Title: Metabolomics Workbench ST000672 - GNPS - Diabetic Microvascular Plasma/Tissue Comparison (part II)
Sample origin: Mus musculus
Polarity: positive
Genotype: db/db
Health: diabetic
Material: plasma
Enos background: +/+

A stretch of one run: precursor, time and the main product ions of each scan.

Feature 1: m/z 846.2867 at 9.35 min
147.0651 21
207.0321 62
221.0841 195
277.2138 10
281.0504 72
295.1021 177
355.0685 20
369.1207 171
443.1400 22
517.1617 10
542.4868 11
551.5018 23
552.4990 25
589.4824 40
590.4810 60
759.5759 18
829.2745 37
846.2906 999

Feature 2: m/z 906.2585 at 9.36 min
207.0296 10
221.0838 34
266.9935 11
281.0516 45
295.1037 15
341.0181 62
355.0683 122
415.0356 7
429.0890 170
489.0477 7
503.0988 24
577.1226 8
577.5142 6
651.1293 7
871.7723 6
889.2301 24
889.6923 8
906.2563 999

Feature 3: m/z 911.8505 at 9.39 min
88.1133 132
550.4836 133
551.5045 158
552.5111 155
574.4924 147
575.5035 286
576.5049 484
578.5220 168
579.5283 151
580.5242 128
599.5042 118
600.4982 153
603.5237 180
638.4900 234
810.6033 216
893.7014 144
893.7382 100
894.7260 999

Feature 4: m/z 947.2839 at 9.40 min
59.0625 34
59.0705 12
100.1101 20
100.1180 18
102.1283 57
602.4996 13
602.5193 13
605.5387 18
636.5021 14
644.4604 14
691.5161 19
780.5275 15
780.5491 30
862.5604 16
887.5447 88
912.7870 16
944.6790 37
947.2783 999

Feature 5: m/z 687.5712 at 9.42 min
147.1195 17
203.1793 14
319.2285 145
369.3517 470
523.4672 17
687.5614 999

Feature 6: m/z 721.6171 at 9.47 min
59.0626 73
88.1151 37
102.1297 13
549.4885 30
579.5360 39
580.5413 393
704.6956 26
704.7200 17
704.7574 43
721.6187 999

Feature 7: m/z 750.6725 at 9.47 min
88.1132 217
451.3842 24
477.3916 40
479.4146 36
491.4040 19
493.4300 13
505.4283 16
509.4539 15
521.4542 18
549.4843 64
561.4894 18
563.5014 85
575.4979 15
577.5126 35
577.5482 15
748.1894 18
748.2961 13
750.6661 999

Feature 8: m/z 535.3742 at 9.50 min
88.1184 95
197.0761 447
251.0503 80
251.1330 160
307.1081 30
363.1818 225
440.1127 106
475.2896 313
518.2407 154
535.3808 999

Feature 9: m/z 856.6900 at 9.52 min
59.0635 524
184.0746 391
337.2537 153
509.4583 135
521.2641 136
576.5027 160
628.5324 117
673.5227 144
761.5096 941
771.6238 129
773.5352 999
791.5538 796
796.5363 131
797.5032 303
797.5320 119
821.5839 290
839.6617 839
853.9567 175

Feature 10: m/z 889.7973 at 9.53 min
313.2732 104
543.4401 502
544.4402 883
574.4948 175
575.5026 476
576.5024 999
577.5134 122
578.5186 273
590.4811 143
592.4976 154
604.5380 128
615.4971 207
616.4396 182
616.5011 412
622.4885 173
623.5034 292
624.5028 998
872.7255 667

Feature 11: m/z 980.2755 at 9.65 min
221.0825 31
281.0497 66
291.2288 13
295.1039 12
341.0175 37
355.0691 69
369.1223 9
415.0321 20
429.0871 100
503.1052 78
655.4960 17
895.6740 33
895.7347 13
898.6782 14
922.6938 14
963.2396 26
963.7184 180
980.2684 999

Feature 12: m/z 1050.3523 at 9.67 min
88.1147 177
100.1111 123
102.1290 331
621.5004 61
647.4896 228
795.6406 92
822.6392 35
921.6395 37
965.7160 51
997.6722 39
1046.5762 53
1050.3513 999

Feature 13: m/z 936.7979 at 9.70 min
88.1139 117
337.2748 6
339.2909 10
575.4998 47
601.5185 73
607.5666 11
615.4953 13
617.5106 11
621.4851 19
623.4999 46
625.5146 162
637.4811 7
649.5191 10
663.5003 5
919.7374 57
933.7910 6
936.7889 999

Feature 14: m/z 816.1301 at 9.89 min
184.0737 999
231.1757 112
313.2709 117
517.4234 385
519.4395 134
521.4519 134
543.4323 583
545.4479 326
547.4820 138
549.4842 465
551.4896 439
551.5119 392
575.4992 547
577.5139 649
758.5629 202
758.5765 122
799.6393 125
799.6992 125

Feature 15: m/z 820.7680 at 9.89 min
520.4429 350
521.4507 582
522.4585 770
523.4624 734
545.4553 149
546.4583 550
547.4647 875
548.4748 770
549.4781 987
550.4905 188
551.4919 197
574.4896 424
575.4957 789
576.5043 761
577.5085 999
602.5186 200
603.5239 346
803.6996 360

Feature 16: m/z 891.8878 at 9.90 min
88.1140 999
89.1158 270
102.1292 89
574.4843 103
575.5091 90
576.4996 318
577.5069 435
578.5150 402
578.5354 89
579.5241 310
580.5264 375
604.5436 111
618.5322 65
790.5891 80
874.7350 267
874.7640 190
876.7184 92
891.8929 432

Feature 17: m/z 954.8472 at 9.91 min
88.1139 9
100.1148 10
102.1291 259
937.7652 13
951.8016 11
954.8380 999

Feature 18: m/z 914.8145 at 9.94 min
88.1140 422
599.4995 19
601.5173 88
603.5318 145
897.7471 36
914.8087 999

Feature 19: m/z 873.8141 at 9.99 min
572.4743 91
573.4824 378
574.4885 742
575.4940 992
576.4991 999
577.5071 237
578.5106 201
598.4899 80
599.4951 265
600.5027 513
601.5087 649
602.5139 717
603.5241 134
604.5253 133
786.5916 81
838.7231 109
856.7352 891
870.9655 43

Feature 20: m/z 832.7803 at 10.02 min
263.2354 40
533.4558 328
535.4706 903
545.4562 36
547.4712 295
549.4845 83
559.4716 379
561.4865 999
563.5015 126
573.4861 736
575.5023 457
587.5021 201
589.5178 119
601.5164 209
603.5319 33
797.6981 34
815.7108 189

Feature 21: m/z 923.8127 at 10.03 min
575.5002 293
576.5068 776
577.5090 999
578.5126 642
600.5049 115
601.5164 215
602.5201 408
603.5255 225
604.5320 225
623.4973 197
624.5011 418
625.5135 305
626.5186 441
649.5108 233
650.5176 347
651.5291 126
652.5311 160
906.7556 868

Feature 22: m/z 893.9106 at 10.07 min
88.1135 999
89.1166 273
116.1431 92
184.0727 62
521.4662 75
549.4880 238
576.5077 60
577.5089 62
577.5306 58
578.5120 153
580.5262 73
605.5399 155
606.5439 99
621.4744 84
806.5698 504
828.6545 133
858.6964 115
876.7000 61

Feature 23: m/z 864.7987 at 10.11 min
88.1140 157
547.4700 17
548.4827 9
549.4927 31
551.4860 9
551.5067 36
561.4699 9
575.4823 16
576.5087 9
577.5043 23
577.5225 27
579.5287 17
582.4476 9
591.4944 15
591.5522 14
622.4688 12
846.7628 8
864.7903 999

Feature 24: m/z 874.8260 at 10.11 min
263.2379 38
264.2414 31
573.4875 166
574.4903 495
575.4968 802
576.5056 936
577.5086 999
578.5195 61
579.5233 66
599.5031 135
600.5059 470
601.5111 677
602.5213 492
603.5247 605
839.7361 79
857.7484 652
871.9701 51

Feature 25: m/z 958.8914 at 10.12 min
60.0843 34
102.1283 808
103.1322 196
130.1591 45
264.2696 142
327.2906 51
385.2736 53
612.6057 207
613.5188 423
623.5292 33
637.4918 60
637.5204 135
649.5001 88
671.4924 57
685.5103 44
940.8417 999
941.7592 153
951.7428 167

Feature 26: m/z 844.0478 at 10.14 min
387.3712 136
545.4526 485
547.4843 648
571.4654 662
575.4919 665
577.5108 999
825.6923 796
827.7092 399

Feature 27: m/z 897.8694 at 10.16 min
267.2101 57
285.2213 82
287.2364 61
313.2734 112
314.2778 56
339.2890 81
552.5036 88
575.5008 441
576.5047 728
577.5162 661
578.5190 999
597.4854 142
598.4891 274
599.5022 86
600.5044 172
623.5005 256
624.5042 568
880.7421 595

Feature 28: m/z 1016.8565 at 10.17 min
88.1129 99
162.0928 14
852.7323 24
931.7320 8
956.7170 8
999.6967 136
1016.8578 999

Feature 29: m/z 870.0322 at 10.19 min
160.1207 289
184.0739 464
264.2650 742
315.2867 608
551.5016 536
575.4926 548
597.4957 279
599.5105 559
782.5735 958
782.5952 319
851.7155 999

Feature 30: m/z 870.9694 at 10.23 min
287.2363 56
313.2707 125
549.4831 372
551.5000 579
571.4774 306
573.4912 999
575.5056 566
577.5210 164
597.4827 703
599.4922 496
603.5322 369
605.5676 87
625.5149 93
627.5418 89
835.6944 65
853.7213 478
853.7574 107
855.7466 76
